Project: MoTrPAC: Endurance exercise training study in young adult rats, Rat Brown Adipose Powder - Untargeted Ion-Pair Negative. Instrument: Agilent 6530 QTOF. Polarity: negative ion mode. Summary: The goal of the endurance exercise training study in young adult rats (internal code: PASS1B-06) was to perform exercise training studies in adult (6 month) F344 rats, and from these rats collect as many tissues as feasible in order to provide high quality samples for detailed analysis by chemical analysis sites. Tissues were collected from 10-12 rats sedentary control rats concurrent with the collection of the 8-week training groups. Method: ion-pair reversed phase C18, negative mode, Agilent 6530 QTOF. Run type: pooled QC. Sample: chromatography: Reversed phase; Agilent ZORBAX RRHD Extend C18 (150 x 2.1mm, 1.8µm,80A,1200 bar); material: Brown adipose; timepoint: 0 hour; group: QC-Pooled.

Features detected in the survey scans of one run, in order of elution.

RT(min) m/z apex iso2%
0.26 492.944 2.6e3 -
0.32 492.948 3.4e3 -
0.36 538.996 3.2e3 -
0.39 235.979 2.2e3 -
0.41 450.920 2.5e3 -
0.42 370.917 2.7e3 -
0.42 638.970 2.6e3 -
0.46 658.926 2.2e3 -
0.47 545.000 2.6e3 -
0.47 354.941 2.3e3 -
0.57 656.952 2.3e3 -
0.64 616.922 3.2e3 -
0.69 368.153 2.5e3 -
0.74 634.882 2.2e3 -
0.76 698.929 2.6e3 -
0.77 594.929 2.2e3 -
0.84 552.888 3.0e3 -
0.84 442.969 2.2e3 -
0.87 492.950 3.5e3 -
0.87 99.926 3.2e3 -
0.89 216.854 5.7e3 -
0.89 616.932 3.5e3 -
0.94 692.915 2.3e3 -
0.99 400.981 1.1e4 -
0.99 558.960 1.0e4 -
0.99 520.971 1.0e4 -
0.99 766.993 1.0e4 -
0.99 744.987 8.3e3 -
1.01 946.965 8.7e3 -
1.01 750.006 8.0e3 -
1.01 864.959 7.5e3 -
1.01 1048.962 6.0e3 -
1.01 1032.975 6.0e3 -
1.01 1114.970 5.9e3 -
1.01 1071.972 4.2e3 -
1.02 1188.938 9.9e3 -
1.02 1146.936 5.9e3 -
1.02 1130.956 5.9e3 -
1.04 676.956 9.0e3 -
1.06 772.940 1.0e4 -
1.06 1118.940 6.2e3 -
1.06 954.919 5.6e3 -
1.07 1102.964 7.0e3 -
1.07 1050.922 5.0e3 -
1.09 962.948 8.4e3 -
1.09 1187.927 5.9e3 -
1.09 1082.963 4.4e3 -
1.11 646.895 1.1e4 -
1.11 828.879 1.1e4 -
1.11 798.935 1.0e4 -
1.11 254.975 9.5e3 -
1.11 896.916 9.4e3 -
1.11 700.955 8.6e3 -
1.11 452.934 8.0e3 -
1.11 354.953 7.5e3 -
1.11 1147.927 6.9e3 -
1.11 1089.943 6.8e3 -
1.11 994.892 6.6e3 -
1.11 550.918 6.4e3 -
1.11 945.969 6.3e3 -
1.11 1196.925 6.2e3 -
1.11 1097.937 6.0e3 62
1.11 1171.946 5.9e3 -
1.11 1179.940 5.8e3 -
1.11 585.999 5.6e3 -
1.11 1008.925 5.6e3 -
1.11 227.109 5.5e3 -
1.11 1174.891 5.4e3 -
1.11 1158.913 5.3e3 -
1.11 1131.951 5.2e3 -
1.11 634.924 4.8e3 -
1.11 1163.954 4.5e3 -
1.11 1091.939 4.4e3 -
1.11 1000.954 4.1e3 -
1.11 1088.985 3.8e3 -
1.11 984.972 3.8e3 -
1.11 1033.960 3.7e3 -
1.12 893.036 1.1e4 -
1.12 1057.038 8.5e3 -
1.12 1041.062 8.0e3 -
1.12 1139.047 6.4e3 -
1.12 1073.011 6.3e3 -
1.12 1155.018 5.8e3 -
1.12 961.061 5.7e3 -
1.12 991.011 5.6e3 -
1.12 1123.065 5.2e3 -
1.12 1170.992 4.8e3 -
1.12 780.079 4.1e3 -
1.12 701.033 3.7e3 -
1.12 623.036 3.2e3 -
1.12 983.971 2.6e3 -
1.14 1025.085 5.9e3 -
1.14 1141.043 4.2e3 -
1.14 766.980 3.9e3 -
1.19 116.929 9.2e3 -
1.22 361.138 1.1e4 -
1.22 107.045 5.3e3 -
1.22 127.052 5.1e3 -
1.22 268.104 4.3e3 -
1.22 304.071 4.2e3 -
1.22 284.100 3.9e3 -
1.24 573.223 1.0e4 -
1.24 750.200 7.4e3 -
1.24 345.143 6.0e3 -
1.24 286.978 3.4e3 -
1.24 407.181 2.6e3 -
1.26 535.142 1.1e4 -
1.26 721.181 7.7e3 -
1.26 591.091 4.0e3 -
1.26 521.034 3.7e3 -
1.27 616.130 1.1e4 -
1.27 866.159 9.5e3 -
1.27 741.145 8.6e3 -
1.27 998.246 4.1e3 -
1.27 391.103 4.1e3 -
1.27 111.947 3.7e3 -
1.27 216.045 3.6e3 -
1.27 376.034 2.8e3 -
1.29 786.120 8.6e3 -
1.29 376.102 4.9e3 -
1.29 622.185 3.9e3 -
1.29 595.147 3.8e3 -
1.29 299.103 2.7e3 -
1.31 1023.326 8.5e3 -
1.31 536.090 7.9e3 -
1.31 798.228 6.8e3 -
1.31 799.242 5.1e3 -
1.31 543.163 5.1e3 -
1.31 339.063 4.5e3 -
1.31 417.095 3.1e3 -
1.31 437.146 2.9e3 -
1.32 649.297 9.7e3 -
1.32 310.126 6.9e3 -
1.32 573.128 6.1e3 -
1.32 642.231 6.0e3 -
1.32 174.089 5.5e3 -
1.32 271.004 5.1e3 -
1.32 292.080 4.9e3 -
1.32 466.124 4.7e3 -
1.32 291.043 3.8e3 -
1.32 164.038 3.1e3 -
1.32 334.081 2.9e3 -
1.32 131.082 2.9e3 -
1.32 228.064 2.6e3 -
1.32 664.212 2.5e3 -
1.32 461.157 2.5e3 -
1.32 594.182 2.2e3 -
1.34 261.132 1.1e4 -
1.34 397.117 1.1e4 -
1.34 392.202 9.5e3 -
1.34 427.128 9.1e3 -
1.34 367.106 8.6e3 -
1.34 1045.010 8.5e3 -
1.34 307.115 7.8e3 -
1.34 118.051 6.5e3 -
1.34 941.406 5.7e3 -
1.34 458.193 5.2e3 -
1.34 277.059 4.5e3 -
1.34 523.271 4.4e3 -
1.34 166.029 4.0e3 -
1.34 405.120 4.0e3 -
1.34 457.137 3.0e3 -
1.34 189.089 2.6e3 -
1.34 426.133 2.6e3 -
1.34 328.126 2.2e3 -
1.36 283.114 8.9e3 -
1.36 333.179 6.1e3 -
1.36 327.128 5.0e3 -
1.36 489.177 4.9e3 -
1.36 280.104 4.8e3 -
1.36 157.037 4.3e3 -
1.36 430.149 3.9e3 -
1.36 396.122 3.4e3 -
1.36 472.179 2.9e3 -
1.36 518.158 2.9e3 -
1.36 796.284 2.3e3 -
1.39 139.985 8.0e3 -
1.39 313.129 7.8e3 -
1.39 271.106 5.3e3 -
1.39 114.057 5.3e3 -
1.39 212.067 3.5e3 -
1.41 173.094 9.5e3 -
1.41 253.094 7.3e3 -
1.41 343.127 6.3e3 -
1.41 307.074 5.2e3 -
1.41 396.129 4.6e3 -
1.41 269.123 3.7e3 -
1.41 469.129 3.2e3 -
1.41 293.064 2.9e3 -
1.42 299.139 8.5e3 -
1.42 281.126 8.4e3 -
1.42 103.041 7.3e3 -
1.42 304.155 6.8e3 -
1.42 464.099 6.7e3 -
1.42 411.168 5.3e3 -
1.42 605.118 4.5e3 -
1.42 359.155 4.4e3 -
1.42 416.184 4.3e3 -
1.42 214.182 4.3e3 -
1.42 120.086 3.8e3 -
1.42 299.054 3.7e3 -
1.42 448.093 3.6e3 -
1.42 383.099 3.4e3 -
1.42 211.001 3.4e3 -
1.42 401.168 3.1e3 -
1.42 435.108 3.1e3 -
1.42 368.078 2.8e3 -
1.42 498.188 2.5e3 -
1.42 346.297 2.3e3 -
1.42 295.048 2.3e3 -
1.42 300.064 2.2e3 -
1.44 260.150 1.1e4 -
1.44 284.091 8.0e3 -
1.44 418.138 5.6e3 19
1.44 336.137 5.3e3 -
1.44 354.111 5.1e3 -
1.44 130.945 4.9e3 -
1.44 417.137 4.6e3 -
1.44 253.097 4.5e3 -
1.44 265.167 4.0e3 -
1.44 611.142 3.9e3 -
1.44 356.105 3.9e3 -
1.44 355.060 3.7e3 -
1.44 393.194 3.6e3 -
1.44 364.175 3.3e3 -
1.44 398.210 3.1e3 -
1.44 359.125 3.0e3 -
1.44 486.080 2.9e3 -
1.44 351.097 2.8e3 -
1.44 493.170 2.6e3 -
1.44 422.150 2.5e3 -
1.44 313.012 2.5e3 -
1.44 440.125 2.2e3 -
1.46 179.057 7.0e3 -
1.46 331.119 3.7e3 -
1.46 423.152 3.6e3 -
1.46 431.095 2.7e3 -
1.46 442.074 2.5e3 -
1.46 412.120 2.5e3 -
1.46 294.088 2.3e3 -
1.47 59.015 1.1e4 -
1.47 296.136 1.0e4 -
1.47 301.153 9.2e3 -
1.47 198.076 8.0e3 -
1.47 274.062 7.4e3 -
1.47 203.094 7.0e3 -
1.47 436.112 3.7e3 -
1.47 263.069 2.8e3 -
1.47 456.041 2.6e3 -
1.47 341.152 2.6e3 -
1.47 518.114 2.5e3 -
1.47 439.116 2.2e3 -
1.47 413.123 2.2e3 -
1.47 366.095 2.2e3 -
1.49 361.080 5.7e3 -
1.49 436.062 3.1e3 -
1.49 232.014 2.9e3 -
1.49 237.031 2.6e3 -
1.49 304.072 2.5e3 -
1.49 239.116 2.3e3 -
1.49 294.034 2.2e3 -
1.51 356.065 4.5e3 -
1.51 292.034 4.1e3 -
1.51 374.037 4.0e3 -
1.51 297.051 3.9e3 -
1.51 89.026 3.5e3 -
1.51 360.077 3.0e3 -
1.52 119.036 2.7e3 -
1.52 377.046 2.6e3 -
1.54 442.079 3.2e3 -
1.54 278.982 3.0e3 -
1.54 379.054 2.9e3 -
1.54 421.056 2.2e3 -
1.56 459.047 3.0e3 -
1.56 647.165 2.3e3 -
1.57 788.183 2.2e3 -
1.59 239.941 3.0e3 -
1.59 768.114 2.6e3 -
1.59 237.985 2.4e3 -
1.59 506.146 2.3e3 -
1.61 281.032 7.5e3 -
1.61 320.076 5.5e3 -
1.61 627.097 3.6e3 -
1.61 385.016 2.7e3 -
1.62 444.033 6.1e3 -
1.62 298.002 4.9e3 -
1.62 460.002 3.9e3 -
1.62 419.959 3.1e3 -
1.62 236.948 2.8e3 -
1.62 607.030 2.4e3 -
1.62 623.002 2.3e3 -
1.64 222.015 9.0e3 -
1.64 267.110 7.9e3 -
1.64 287.009 5.1e3 -
1.64 379.001 4.7e3 -
1.64 318.984 3.8e3 -
1.64 255.953 3.5e3 -
1.64 383.097 2.9e3 -
1.66 400.980 5.5e3 -
1.66 337.956 4.3e3 52
1.66 326.002 4.2e3 -
1.66 466.013 3.7e3 -
1.66 422.967 2.7e3 -
1.66 461.000 2.4e3 -
1.66 563.985 2.3e3 -
1.66 367.036 2.3e3 -
1.67 319.984 8.8e3 -
1.67 401.987 6.1e3 -
1.67 302.065 5.2e3 -
1.67 333.121 3.0e3 -
1.67 413.942 2.2e3 -
1.69 495.946 2.6e3 -
1.69 477.974 2.5e3 -
1.71 243.064 5.2e3 -
1.71 483.989 2.9e3 -
1.71 61.989 2.6e3 -
1.71 286.982 2.3e3 -
1.71 384.978 2.2e3 -
1.72 308.966 2.4e3 -
1.75 269.011 3.1e3 -
1.77 406.008 2.5e3 -
1.77 271.008 2.2e3 -
1.79 148.044 5.6e3 -
1.79 306.033 5.2e3 -
1.79 388.037 4.6e3 -
1.79 286.105 2.7e3 -
1.79 328.108 2.5e3 -
1.80 230.047 4.3e3 -
1.80 470.040 2.9e3 -
1.80 295.040 2.3e3 -
1.82 208.985 2.5e3 -
1.82 563.997 2.5e3 -
1.85 464.016 2.9e3 -
1.85 463.975 2.6e3 -
1.85 93.046 2.2e3 -
1.87 638.974 5.1e3 56
1.87 143.991 3.7e3 -
1.87 720.975 2.5e3 -
1.87 528.007 2.4e3 -
1.87 396.983 2.3e3 -
1.89 392.966 8.6e3 37
1.89 539.000 8.1e3 -
1.89 316.979 7.8e3 -
1.89 206.011 6.4e3 -
1.89 621.001 4.5e3 -
1.89 558.968 4.2e3 -
1.89 281.997 3.8e3 -
1.89 318.976 3.7e3 -
1.89 223.020 3.5e3 -
1.89 494.940 3.3e3 -
1.89 496.958 3.0e3 -
1.89 632.957 2.8e3 -
1.89 410.939 2.8e3 -
1.89 532.927 2.6e3 -
1.89 534.924 2.2e3 -
1.90 463.013 1.1e4 -
1.90 480.986 1.0e4 45
1.90 474.969 9.2e3 -
1.90 456.996 8.2e3 -
1.90 574.949 5.0e3 -
1.90 545.016 5.0e3 -
1.90 305.023 4.0e3 -
1.90 232.869 3.7e3 -
1.90 658.948 2.8e3 54
1.90 378.905 2.6e3 -
1.90 450.922 2.4e3 -
1.90 554.973 2.4e3 -
1.90 518.951 2.2e3 -
1.90 436.946 2.2e3 -
1.90 732.934 2.2e3 -
1.92 364.000 4.2e3 -
1.92 478.984 3.8e3 -
1.92 387.027 3.4e3 -
1.92 446.003 3.2e3 -
1.92 296.900 3.2e3 -
1.92 412.936 2.6e3 -
1.92 614.984 2.5e3 -
1.92 539.961 2.2e3 -
1.92 657.948 2.2e3 -
1.92 552.886 2.2e3 -
1.94 374.993 1.1e4 11
1.94 398.982 1.1e4 -
1.94 556.972 9.0e3 -
1.94 476.966 5.2e3 -
1.94 576.943 4.3e3 -
1.94 562.988 4.1e3 -
1.94 656.952 3.7e3 -
1.94 434.950 3.6e3 -
1.94 492.947 3.6e3 -
1.94 516.954 3.3e3 -
1.94 267.935 3.0e3 -
1.94 435.964 2.8e3 -
1.94 714.958 2.7e3 -
1.94 598.956 2.3e3 -
1.95 422.999 3.0e3 -
1.95 505.000 2.4e3 -
1.95 627.018 2.2e3 -
1.97 232.999 3.5e3 -
1.97 590.939 2.6e3 -
1.97 381.973 2.6e3 -
